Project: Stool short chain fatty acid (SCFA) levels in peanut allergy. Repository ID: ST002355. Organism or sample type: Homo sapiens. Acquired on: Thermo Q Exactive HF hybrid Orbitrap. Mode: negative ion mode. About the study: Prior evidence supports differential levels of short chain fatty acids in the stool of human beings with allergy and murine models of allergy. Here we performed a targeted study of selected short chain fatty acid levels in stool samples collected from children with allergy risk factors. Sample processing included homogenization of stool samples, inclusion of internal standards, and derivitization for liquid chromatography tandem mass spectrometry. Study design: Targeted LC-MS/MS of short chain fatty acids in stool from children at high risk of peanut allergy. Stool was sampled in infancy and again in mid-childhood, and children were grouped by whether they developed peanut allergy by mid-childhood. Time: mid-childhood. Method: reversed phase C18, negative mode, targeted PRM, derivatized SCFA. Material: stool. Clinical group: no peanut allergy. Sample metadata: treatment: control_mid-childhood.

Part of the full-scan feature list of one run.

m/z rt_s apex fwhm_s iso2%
158.0562 243 3.9e4 29 -
225.9554 243 1.1e4 4 -
158.0463 244 2.5e4 3 -
300.9024 244 1.3e4 4 -
282.8176 244 1.3e4 4 -
271.8544 244 1.9e4 4 -
152.8941 244 1.5e4 11 -
269.8565 244 1.5e4 7 -
306.0846 244 1.3e4 4 -
172.9405 244 1.1e4 3 -
259.0949 244 1.2e4 2 -
184.8891 244 1.1e4 4 -
259.9163 244 1.1e4 4 -
200.0936 244 9.6e3 3 -
273.9185 245 1.4e4 2 -
252.9163 245 1.4e4 6 -
231.8535 245 1.3e4 1 -
191.0191 246 3.2e4 2 -
360.0511 246 1.4e4 5 -
205.9374 246 2.6e4 6 -
160.8428 246 1.8e4 8 -
226.0467 246 1.6e4 4 -
249.9419 246 1.3e4 2 -
224.0786 246 1.0e4 2 -
174.9142 246 9.8e3 2 -
443.8313 246 1.3e4 3 -
262.9118 246 4.3e4 22 -
267.8481 246 2.0e4 15 -
310.8643 246 1.7e4 7 -
406.8468 246 1.6e4 8 -
273.9533 246 1.3e4 6 -
168.0018 246 1.3e4 2 -
335.8622 246 1.2e4 4 -
196.9213 247 2.5e4 15 -
225.9155 247 1.2e4 3 -
218.9631 247 1.5e4 10 -
184.8965 247 1.3e4 6 -
335.8914 247 1.1e4 2 -
182.9879 247 1.0e4 5 -
328.9040 248 2.6e4 22 -
190.9749 248 2.4e4 4 -
340.8546 248 2.4e4 10 -
322.8868 248 2.4e4 15 -
280.8251 248 1.4e4 8 -
176.0651 248 1.2e4 2 -
216.9186 248 1.1e4 3 -
293.8850 248 1.0e4 2 -
257.8567 248 1.6e4 9 -
349.9376 248 1.4e4 6 -
268.0689 248 1.1e4 2 -
294.8307 248 1.1e4 3 -
184.8946 249 1.6e4 14 -
230.9556 249 1.4e4 7 -
176.8835 249 1.3e4 7 -
184.8891 249 1.2e4 3 -
222.9027 249 1.1e4 8 -
163.9074 249 2.7e4 61 -
159.8592 249 2.1e4 9 -
261.8924 249 1.8e4 10 -
229.0841 249 1.8e4 2 -
228.0988 249 1.3e4 2 -
238.0580 249 1.2e4 4 -
204.0774 249 1.1e4 3 -
309.8565 249 3.1e4 14 -
257.8637 249 3.0e4 15 -
331.9327 249 2.1e4 16 -
358.8415 249 1.9e4 10 -
194.9268 249 1.9e4 18 -
228.9633 249 1.7e4 8 -
236.8777 249 1.5e4 13 -
164.8947 249 1.4e4 11 -
266.8827 249 1.3e4 1 -
219.8451 249 1.3e4 3 -
232.9264 249 1.2e4 3 -
252.8833 249 1.0e4 4 -
163.9405 249 1.9e4 19 -
306.1210 249 1.8e4 7 -
248.8999 249 1.7e4 24 -
342.8249 249 1.5e4 11 -
204.9356 249 1.4e4 9 -
250.8875 250 2.6e4 17 -
300.9023 250 1.2e4 3 -
235.8617 250 1.1e4 3 -
193.8150 250 3.6e4 18 -
245.8635 250 2.2e4 19 -
163.8461 250 1.6e4 9 -
246.8476 250 1.5e4 18 -
269.8825 250 1.5e4 11 -
167.0647 250 1.1e4 5 -
241.0941 250 1.0e4 3 -
179.8412 250 3.4e4 16 -
189.8701 250 2.2e4 15 -
265.8955 250 1.9e4 15 -
209.0176 250 1.1e4 6 -
216.9091 251 1.5e4 12 -
348.8594 251 1.5e4 12 -
216.8532 251 2.7e4 13 -
200.8803 251 1.3e4 9 -
180.0601 251 1.2e4 6 -
246.8864 251 2.9e4 27 -
